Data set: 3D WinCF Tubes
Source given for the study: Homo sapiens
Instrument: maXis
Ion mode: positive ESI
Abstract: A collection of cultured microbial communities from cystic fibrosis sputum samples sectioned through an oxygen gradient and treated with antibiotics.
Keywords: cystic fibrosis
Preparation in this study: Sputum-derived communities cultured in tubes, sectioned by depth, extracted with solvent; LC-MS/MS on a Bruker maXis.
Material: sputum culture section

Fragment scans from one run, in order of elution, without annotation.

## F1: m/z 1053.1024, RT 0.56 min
mz	Intensity
86.107	11
132.105	7
175.003	5
205.951	8
220.041	5
265.081	7
890.120	7
922.004	100
923.010	20
924.007	6

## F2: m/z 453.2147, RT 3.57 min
mz	Intensity
86.094	68
94.063	88
140.856	99
141.102	82
145.042	72
145.094	95
159.084	77
169.033	95
170.053	76
175.074	69
193.008	81
200.137	69
205.137	79
227.124	90
238.095	82
240.136	74
241.078	69
245.109	92
272.148	81
305.136	79
312.124	100
313.129	85
317.142	83
318.205	76
323.203	85
341.278	90
379.081	72
395.704	85

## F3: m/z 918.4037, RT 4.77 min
mz	Intensity
161.015	61
162.049	59
168.034	95
191.096	51
199.179	66
202.068	60
221.086	53
299.940	75
320.987	48
322.249	64
334.161	64
342.836	92
353.219	44
381.973	67
382.992	52
461.023	52
551.816	69
642.924	78
704.941	47
709.090	45
737.898	50
739.129	69
755.896	44
800.880	100
846.718	53
851.839	52
874.957	66
902.548	47

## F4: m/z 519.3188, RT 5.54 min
mz	Intensity
112.114	14
132.987	12
149.021	14
182.028	17
182.904	14
191.039	13
194.982	11
197.148	13
260.165	100
261.103	9
261.165	13
262.898	10
264.073	12
269.179	11
275.803	12
276.276	15
285.017	13
299.063	11
300.940	11
304.856	12
307.088	14
318.021	11
328.103	10
332.975	11
409.199	12
429.156	11
431.172	10
463.126	10

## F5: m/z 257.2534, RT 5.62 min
mz	Intensity
78.901	12
81.030	14
91.027	8
91.049	8
93.056	11
107.060	13
115.053	11
119.057	9
130.061	9
136.928	7
142.039	8
144.043	10
158.056	16
159.067	100
159.109	11
160.925	8
162.051	14
168.097	10
172.077	44
181.158	13
184.029	11
186.088	20
188.064	12
200.106	10
209.062	13
214.112	11
239.093	10
242.152	11

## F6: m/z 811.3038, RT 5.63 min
mz	Intensity
134.999	10
162.046	12
184.069	14
275.051	12
346.035	17
383.744	10
394.851	13
409.157	19
410.181	11
425.136	100
426.139	29
427.145	21
467.882	10
483.258	15
516.985	10
534.271	14
541.037	9
576.180	9
613.295	11
619.899	17
620.038	11
622.907	10
627.539	13
643.858	12
668.255	14
712.621	10
719.734	11
738.255	10

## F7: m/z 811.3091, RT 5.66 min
mz	Intensity
107.081	3
129.102	3
176.068	3
178.049	4
184.070	4
194.078	4
234.079	4
294.225	4
350.044	3
387.464	4
398.775	4
401.244	4
410.159	4
417.439	3
425.137	100
425.222	7
425.884	3
426.140	12
427.136	13
428.213	3
430.198	3
485.427	4
487.738	3
567.159	3
610.069	3
676.895	3
698.549	4
720.016	3

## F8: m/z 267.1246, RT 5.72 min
mz	Intensity
51.020	7
61.083	14
91.051	11
115.051	14
124.087	8
130.064	17
131.054	17
132.043	16
132.087	11
132.887	11
147.084	11
154.067	12
156.097	12
159.066	100
166.120	12
168.078	11
172.075	10
177.045	10
184.073	15
188.061	16
196.108	9
196.961	5
199.092	14
206.092	13
212.111	14
228.120	9
236.109	10
251.143	10

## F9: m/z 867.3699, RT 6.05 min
mz	Intensity
122.921	12
125.092	8
162.046	7
177.045	8
277.784	9
326.212	8
327.318	9
377.272	8
408.021	10
429.357	7
437.200	20
437.285	9
453.166	100
454.170	30
454.249	7
455.166	28
494.553	9
517.174	7
568.992	7
574.196	8
582.048	7
623.005	7
624.817	7
648.647	8
660.124	8
672.655	8
766.926	7
823.032	7

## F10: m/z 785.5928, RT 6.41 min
mz	Intensity
79.996	12
131.899	16
134.997	12
164.029	14
164.913	15
184.072	100
186.077	17
197.980	12
233.182	11
288.913	11
293.223	14
298.973	14
318.854	12
337.276	12
351.216	16
360.999	12
385.088	12
472.014	15
516.131	11
560.715	15
583.215	12
599.506	18
605.551	13
643.595	11
646.604	12
676.213	12
698.969	13
760.236	13

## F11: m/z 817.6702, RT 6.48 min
mz	Intensity
127.860	8
144.071	8
184.071	100
185.075	9
189.076	9
313.273	8
323.124	9
339.282	12
371.161	12
371.272	14
377.974	9
385.263	8
424.039	10
500.254	10
500.854	8
515.963	8
565.086	12
567.840	13
624.742	8
651.708	8
654.248	12
673.640	8
675.436	12
732.211	8
732.303	9
742.958	10
815.715	12
817.682	13

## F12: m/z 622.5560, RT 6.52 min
mz	Intensity
120.055	7
140.138	9
155.013	9
172.112	7
181.099	5
227.172	7
265.729	7
306.847	7
320.133	8
321.133	6
322.271	100
323.274	41
323.319	6
324.277	9
325.275	9
335.092	6
335.966	6
377.241	8
398.906	6
405.167	6
407.961	7
412.006	7
443.254	7
492.989	8
495.207	7
539.992	6
543.142	6
608.185	6

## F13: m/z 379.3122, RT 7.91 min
mz	Intensity
118.090	8
127.101	7
134.008	8
142.067	8
150.067	6
158.924	8
159.114	7
161.126	7
182.081	24
183.093	7
185.069	8
186.920	10
191.063	6
195.092	5
210.969	7
218.269	6
251.199	10
264.263	6
281.021	5
287.684	7
297.250	6
312.328	5
316.296	8
332.148	6
336.192	5
362.341	6
376.878	7
379.310	100

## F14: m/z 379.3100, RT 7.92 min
mz	Intensity
104.115	6
144.031	5
176.073	5
182.082	33
183.083	4
188.063	10
193.069	6
193.135	5
196.044	4
210.115	7
216.874	6
237.136	5
251.152	5
254.141	4
254.927	6
262.247	6
262.991	7
277.046	4
294.153	4
306.774	4
307.115	4
309.349	5
322.949	7
333.319	4
340.070	3
360.350	5
362.364	3
379.311	100

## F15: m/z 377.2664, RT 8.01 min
mz	Intensity
87.976	29
90.966	32
131.079	24
133.082	31
135.087	41
135.115	23
151.010	28
155.066	21
174.100	33
175.035	30
182.081	100
183.086	21
183.146	26
184.070	36
190.962	31
192.956	36
195.089	56
196.116	43
223.014	31
260.021	28
264.273	23
266.955	27
307.217	21
338.332	40
345.115	30
348.996	30
350.226	24
372.231	31

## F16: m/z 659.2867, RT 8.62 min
mz	Intensity
137.095	9
138.126	7
149.128	8
184.072	10
188.956	8
200.948	8
249.149	9
283.264	8
295.837	9
309.202	10
369.307	7
375.240	8
494.230	7
495.268	9
501.264	8
551.326	14
568.864	8
581.233	8
583.247	14
583.911	7
585.243	7
603.498	8
637.282	9
639.315	11
652.329	8
657.354	8
657.487	12
659.290	100

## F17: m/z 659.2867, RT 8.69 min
mz	Intensity
89.059	10
127.046	9
143.171	8
158.058	10
183.019	10
184.074	13
204.079	9
209.165	11
221.136	12
224.188	9
258.271	8
265.278	10
287.229	9
339.994	8
342.310	8
375.244	11
391.162	13
395.103	9
400.273	9
412.971	8
467.383	8
582.249	8
583.249	12
584.247	10
591.503	8
628.311	10
639.318	9
659.286	100

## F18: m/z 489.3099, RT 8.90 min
mz	Intensity
93.065	6
157.074	7
161.098	6
161.134	10
184.080	9
202.102	7
210.178	7
227.204	6
243.195	6
247.201	5
251.044	6
264.111	9
266.079	6
289.017	10
298.025	6
326.304	6
355.922	7
363.174	7
371.337	5
406.336	7
411.030	5
433.184	5
441.715	6
457.355	8
486.386	5
487.237	8
487.322	10
489.310	100

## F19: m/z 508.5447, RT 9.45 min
mz	Intensity
81.034	15
99.114	13
109.096	12
119.088	9
121.101	14
151.145	15
166.903	12
209.157	13
242.276	12
251.137	10
254.273	12
256.257	26
256.301	9
270.305	13
276.035	10
283.171	10
284.297	10
284.330	12
374.340	12
376.208	10
420.210	13
450.319	9
451.386	14
467.341	12
492.541	19
505.333	10
506.430	13
508.551	100

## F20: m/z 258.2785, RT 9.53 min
mz	Intensity
93.044	9
94.050	16
118.079	12
136.972	13
142.048	9
143.066	12
146.059	13
147.068	37
149.072	11
149.869	9
150.101	6
161.089	10
162.056	11
175.061	100
176.062	11
186.050	20
188.068	32
189.070	11
189.078	9
189.114	14
197.810	5
201.086	17

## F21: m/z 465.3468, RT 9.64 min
mz	Intensity
119.046	12
127.070	10
132.986	13
134.999	13
135.115	11
161.000	10
182.082	11
206.043	12
228.213	10
247.254	12
266.283	11
267.287	18
326.301	33
354.334	14
368.352	15
373.740	10
377.297	75
378.294	45
378.730	12
405.290	100
407.186	11
408.294	11
423.242	10
423.305	25
423.361	11
424.301	12
441.335	14
463.308	11

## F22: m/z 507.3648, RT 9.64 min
mz	Intensity
120.011	40
121.103	32
132.098	27
139.020	27
149.089	30
177.158	32
180.185	31
209.125	29
256.269	48
271.277	34
284.306	28
327.768	28
344.163	24
345.355	31
350.265	31
361.165	30
370.388	32
394.191	36
402.343	24
422.216	28
463.349	47
464.350	24
471.298	29
490.421	26
490.477	31
498.136	29
505.425	32
507.365	100

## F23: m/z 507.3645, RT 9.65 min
mz	Intensity
86.092	16
98.024	18
120.077	19
132.101	36
133.104	23
174.146	21
186.899	17
190.896	16
191.022	17
195.099	18
225.109	19
251.128	40
254.282	26
255.293	25
256.265	24
284.295	40
285.296	16
286.321	16
295.252	19
325.329	22
334.311	17
378.249	16
381.333	19
425.208	21
492.540	20
505.401	31
505.524	17
507.361	100

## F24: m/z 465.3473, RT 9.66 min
mz	Intensity
85.097	12
101.056	10
182.081	11
183.084	12
195.065	9
196.105	13
210.106	10
251.887	13
264.034	11
295.324	9
326.303	15
336.354	12
340.192	11
354.327	9
368.353	19
377.294	100
377.380	15
378.298	29
379.309	18
404.180	12
404.955	12
405.287	30
407.343	10
423.299	29
424.306	12
450.183	10
462.377	10
465.341	9

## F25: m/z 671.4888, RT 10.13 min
mz	Intensity
107.085	7
115.081	7
135.115	7
138.082	9
184.070	6
258.953	7
275.204	6
311.294	7
335.222	7
340.306	7
362.112	6
375.250	7
378.262	6
385.222	7
393.258	7
416.146	7
426.403	6
483.368	6
523.411	6
539.038	10
560.548	6
593.439	7
602.397	6
614.459	6
623.440	6
655.544	7
669.467	16
671.486	100

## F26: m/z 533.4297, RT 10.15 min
mz	Intensity
132.108	15
133.085	16
138.054	15
152.999	14
173.053	13
187.090	14
213.919	20
268.296	14
269.023	14
282.277	16
286.066	15
326.956	17
345.283	20
363.790	14
375.172	13
376.151	13
378.302	25
378.336	18
379.296	19
443.403	14
445.381	15
479.343	13
491.381	100
492.391	20
493.406	14
514.364	15
531.378	17
533.431	82

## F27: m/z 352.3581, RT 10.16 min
mz	Intensity
81.057	18
86.093	11
98.981	15
101.858	10
118.084	14
124.088	15
127.102	14
150.075	13
166.152	12
167.083	14
184.073	100
185.075	12
186.076	17
213.120	10
231.124	11
253.145	9
254.142	9
255.160	13
257.260	9
257.286	15
262.059	13
264.269	68
264.312	11
265.272	36
295.089	14
310.152	10
334.359	10
335.210	18

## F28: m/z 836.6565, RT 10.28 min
mz	Intensity
146.978	14
175.080	13
184.073	91
185.074	25
200.998	13
232.071	14
263.233	13
283.288	14
287.253	14
311.998	15
539.410	14
597.488	12
642.632	19
649.519	19
651.529	14
668.476	13
676.605	14
721.481	17
774.512	21
776.575	13
778.615	20
780.556	22
781.574	15
832.589	19
832.727	13
833.556	13
834.592	13
836.653	100

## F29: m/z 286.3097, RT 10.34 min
mz	Intensity
77.036	18
101.054	22
104.048	18
105.033	23
118.064	23
119.057	18
124.083	19
132.041	20
133.050	19
143.054	23
146.059	35
147.068	24
158.093	19
162.049	21
166.105	23
175.060	100
176.068	17
186.055	21
187.055	18
188.073	29
199.078	19
201.084	22
212.102	19
213.092	28
216.138	18
217.084	19
229.153	20
232.869	19

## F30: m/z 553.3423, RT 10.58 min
mz	Intensity
137.089	14
155.011	17
254.285	12
260.201	16
267.284	11
272.092	14
282.309	12
298.348	13
301.046	12
308.110	14
309.122	12
313.281	21
313.679	15
441.216	12
465.503	14
469.276	15
489.026	15
492.558	11
497.280	100
498.289	28
499.268	13
499.301	12
505.202	12
510.367	12
534.574	13
535.517	15
550.628	41
551.628	25

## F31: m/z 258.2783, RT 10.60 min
mz	Intensity
50.021	8
73.064	11
94.063	8
104.048	11
110.082	14
122.096	13
133.078	11
136.085	9
146.061	21
147.068	30
148.086	10
162.097	11
163.125	13
172.128	14
173.081	10
174.059	13
175.061	100
176.065	16
184.086	9
186.100	9
188.068	18
188.107	14
200.134	10
203.134	9
216.104	14
218.137	9
219.142	11
239.108	12

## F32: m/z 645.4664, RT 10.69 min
mz	Intensity
85.095	13
95.080	13
109.075	14
121.100	13
124.036	11
133.105	13
263.259	13
272.991	14
280.700	15
285.272	19
293.206	15
313.277	11
328.182	12
333.196	22
335.216	18
336.223	14
355.240	13
360.244	11
360.429	13
365.219	14
375.363	13
447.293	12
453.401	16
478.231	13
575.740	11
643.515	13
643.526	18
645.465	100

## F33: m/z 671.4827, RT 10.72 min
mz	Intensity
95.047	32
107.082	38
110.069	36
124.083	37
143.052	33
151.113	30
190.018	36
238.144	31
256.135	30
272.197	30
273.231	31
282.275	34
283.284	47
284.271	31
304.220	34
313.277	38
333.202	35
334.205	30
339.289	46
350.233	36
366.006	30
391.248	32
445.303	33
524.837	33
525.416	37
633.533	31
668.670	40
671.487	100

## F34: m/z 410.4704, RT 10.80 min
mz	Intensity
89.056	10
90.974	10
97.103	12
107.081	8
124.997	9
147.017	12
147.118	8
158.190	8
159.084	8
162.994	10
184.075	10
187.086	8
196.127	12
229.142	8
240.133	10
241.157	12
245.174	9
249.159	11
250.145	8
270.004	9
271.326	11
294.283	8
297.172	9
301.212	9
319.838	10
325.200	9
355.184	8
410.471	100

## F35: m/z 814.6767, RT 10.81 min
mz	Intensity
101.066	7
146.978	12
184.071	100
185.074	9
186.079	7
196.122	8
208.005	10
252.264	7
264.268	43
265.237	7
265.272	14
319.081	8
319.220	8
528.250	8
605.598	8
607.588	8
616.601	19
617.607	11
628.556	9
634.619	8
634.680	8
645.491	7
651.537	8
653.619	9
730.552	7
797.669	7
811.562	7
812.607	9

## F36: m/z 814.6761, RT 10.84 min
mz	Intensity
86.094	7
98.997	7
124.999	7
146.983	9
148.995	7
149.133	8
163.063	7
184.072	100
185.081	14
252.271	12
253.264	7
264.270	36
265.272	11
282.279	10
370.365	7
604.597	8
605.612	8
616.599	14
617.601	8
618.610	10
628.534	7
634.622	18
672.358	8
726.566	7
801.669	7
811.613	7
812.523	9
812.602	9

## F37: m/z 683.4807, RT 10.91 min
mz	Intensity
136.064	19
148.079	17
166.095	26
178.096	15
183.905	15
223.187	15
226.953	16
238.009	16
252.189	19
264.266	15
282.268	16
284.004	18
286.909	15
302.013	17
310.297	14
429.337	15
443.183	16
447.445	17
471.345	14
505.363	17
546.511	17
615.494	100
615.600	20
616.506	54
617.510	29
624.272	16
643.540	21
680.614	15

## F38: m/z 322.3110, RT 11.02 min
mz	Intensity
85.101	15
99.064	10
99.102	10
107.073	8
110.059	22
111.065	10
124.021	7
124.074	9
138.087	12
146.069	8
148.988	10
160.087	8
164.909	10
178.113	8
180.143	9
183.090	8
188.149	11
196.097	6
209.065	8
214.108	10
222.188	9
235.130	12
239.100	7
254.164	8
264.128	11
267.141	8
320.162	8
322.311	100

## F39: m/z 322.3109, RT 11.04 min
mz	Intensity
97.051	20
98.063	10
107.064	9
109.895	5
110.057	11
134.873	9
145.083	9
146.073	6
153.072	7
180.135	6
198.992	11
214.111	10
222.182	8
225.107	12
232.091	5
254.110	6
261.119	9
289.106	6
305.203	6
311.167	8
320.169	4
322.310	100

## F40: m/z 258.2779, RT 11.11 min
mz	Intensity
121.944	14
124.984	20
133.073	22
146.060	30
147.065	100
148.079	20
150.110	23
157.055	19
158.055	20
159.041	19
160.081	26
175.062	85
176.066	25
177.062	20
177.122	18
182.085	19
185.112	24
186.050	19
188.068	28
190.111	15
196.088	20
199.101	24
201.117	26
204.108	16
212.102	15
241.067	15
241.098	17
256.154	19

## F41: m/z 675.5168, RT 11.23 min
mz	Intensity
100.084	14
123.113	10
156.135	14
174.148	14
176.067	9
184.072	11
252.262	11
270.236	11
282.283	12
308.047	11
322.325	11
335.213	13
409.280	9
414.221	12
425.323	12
462.297	10
491.958	13
528.987	12
563.520	9
569.548	11
577.498	12
607.383	11
617.526	9
657.524	12
658.528	11
671.477	13
673.502	16
675.515	100

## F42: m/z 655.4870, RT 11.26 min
mz	Intensity
109.099	15
152.028	12
181.157	10
197.222	11
234.026	15
237.169	10
264.036	11
283.170	11
287.192	10
287.997	10
305.202	10
313.298	12
315.195	11
319.225	11
320.228	12
327.332	12
336.260	14
337.235	11
338.331	11
339.286	10
341.310	11
356.687	11
376.257	13
400.395	10
539.280	12
639.334	12
653.473	21
655.492	100

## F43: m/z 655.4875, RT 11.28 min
mz	Intensity
80.942	10
109.102	10
121.096	8
123.115	8
148.931	9
152.033	11
161.018	12
206.151	8
218.913	9
224.230	10
249.281	10
292.240	11
293.165	9
336.254	9
339.279	8
340.292	9
351.257	9
354.348	8
366.313	9
376.245	8
453.173	11
514.722	10
561.378	9
583.502	10
588.531	12
635.601	9
649.660	8
655.489	100

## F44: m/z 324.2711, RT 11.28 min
mz	Intensity
67.893	4
99.010	15
100.016	6
107.056	5
112.023	9
113.027	8
115.025	5
124.083	6
130.063	6
138.063	5
143.066	5
150.071	7
154.069	15
158.958	8
175.986	7
186.217	7
197.091	6
209.113	6
210.129	5
227.126	7
235.068	7
241.138	7
241.234	6
265.136	6
279.094	5
298.203	6
322.302	5
324.271	100

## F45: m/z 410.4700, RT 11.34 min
mz	Intensity
108.095	6
124.090	17
140.013	11
158.153	13
176.115	7
184.070	14
197.087	8
200.104	12
204.136	10
213.082	10
238.123	10
241.268	9
242.288	13
264.267	9
264.296	12
268.296	7
276.127	13
307.214	12
335.348	8
350.234	9
353.198	12
354.174	9
366.280	12
367.049	9
392.347	7
406.097	7
408.319	13
410.473	100

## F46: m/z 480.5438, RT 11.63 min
mz	Intensity
88.071	16
97.097	11
102.092	11
109.097	12
113.127	13
133.082	22
134.999	13
135.161	13
159.187	11
184.889	10
187.102	11
200.202	12
225.049	16
228.234	14
229.234	13
254.282	11
256.131	16
256.265	11
256.297	18
258.280	11
282.308	10
297.991	11
316.384	12
319.042	13
325.935	15
354.371	11
454.108	12
480.545	100

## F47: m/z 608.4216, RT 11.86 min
mz	Intensity
91.050	10
132.103	10
137.133	12
141.126	12
149.129	14
153.131	10
155.120	10
165.123	14
169.158	14
176.145	9
177.048	12
282.319	12
307.998	14
324.287	10
327.215	11
330.105	9
370.351	10
506.562	12
520.341	12
557.568	10
580.033	11
590.630	9
593.961	12
604.907	9
605.481	12
606.474	27
606.629	11
608.421	100

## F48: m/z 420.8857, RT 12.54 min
mz	Intensity
117.144	66
147.014	69
158.101	44
158.963	100
162.047	64
189.085	83
194.109	48
214.099	52
216.918	59
224.243	49
226.956	66
241.158	45
256.126	52
296.963	51
301.858	43
305.162	48
306.170	55
339.200	68
360.178	44
364.165	39
377.169	41
378.196	60
379.206	48
382.306	54
387.273	55
400.270	43
418.411	48
419.256	41

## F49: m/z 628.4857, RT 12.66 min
mz	Intensity
133.098	11
144.119	10
162.048	10
193.192	9
200.978	12
204.800	15
208.889	13
245.220	10
260.948	13
271.128	9
288.946	13
295.002	9
313.273	21
326.878	10
336.796	10
368.355	11
423.335	9
446.120	9
452.377	11
466.943	13
484.196	11
520.573	10
560.492	100
561.506	49
562.500	15
562.579	9
583.717	11
589.576	10

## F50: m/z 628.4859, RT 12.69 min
mz	Intensity
91.051	11
107.082	10
123.114	12
130.076	12
158.957	11
175.145	9
182.940	10
225.036	8
230.140	8
234.029	8
287.265	9
317.884	14
320.971	11
329.225	10
355.287	10
365.046	10
385.394	10
464.352	10
492.528	11
559.165	9
560.496	100
561.501	61
561.570	11
562.511	11
582.569	8
612.538	10
625.600	10
626.316	10

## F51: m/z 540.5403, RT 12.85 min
mz	Intensity
63.982	7
109.098	9
132.984	8
147.010	8
176.064	10
240.263	7
252.270	20
253.277	11
254.288	13
256.263	8
264.269	100
265.269	13
266.284	7
270.953	8
281.261	10
281.338	9
282.278	31
283.288	15
284.275	8
299.301	9
300.304	16
331.142	11
334.897	7
338.373	7
424.401	7
521.588	7
538.327	7
538.598	15

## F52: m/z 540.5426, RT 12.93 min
mz	Intensity
81.066	18
105.895	11
135.124	11
167.105	15
170.182	13
175.015	28
230.244	12
252.268	23
252.976	11
253.260	11
254.283	29
257.253	14
264.269	100
265.268	13
267.881	19
268.297	15
272.095	11
282.278	48
283.285	12
284.262	11
284.292	27
307.070	11
308.912	13
457.227	15
538.593	39
538.791	11
538.906	11
540.544	16

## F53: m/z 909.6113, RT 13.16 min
mz	Intensity
124.087	25
145.097	4
161.134	4
162.074	4
204.179	5
214.247	5
219.122	6
226.946	5
243.081	4
243.126	10
244.147	9
247.119	9
247.166	100
248.170	10
249.159	5
283.019	20
286.990	4
290.250	5
629.531	5
723.638	5
742.529	6
757.538	5
763.500	4
770.593	4
782.566	8
783.561	5
839.483	4
851.673	5

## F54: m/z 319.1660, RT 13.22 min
mz	Intensity
115.036	9
128.069	9
131.054	9
136.085	7
146.071	7
172.084	8
175.069	7
190.108	7
196.086	8
197.088	7
213.112	35
214.117	15
218.123	8
226.140	8
236.103	17
237.115	15
238.102	22
239.084	8
239.109	8
252.133	7
260.101	14
261.113	10
264.112	8
278.140	19
284.122	7
295.068	7
317.217	8
319.166	100
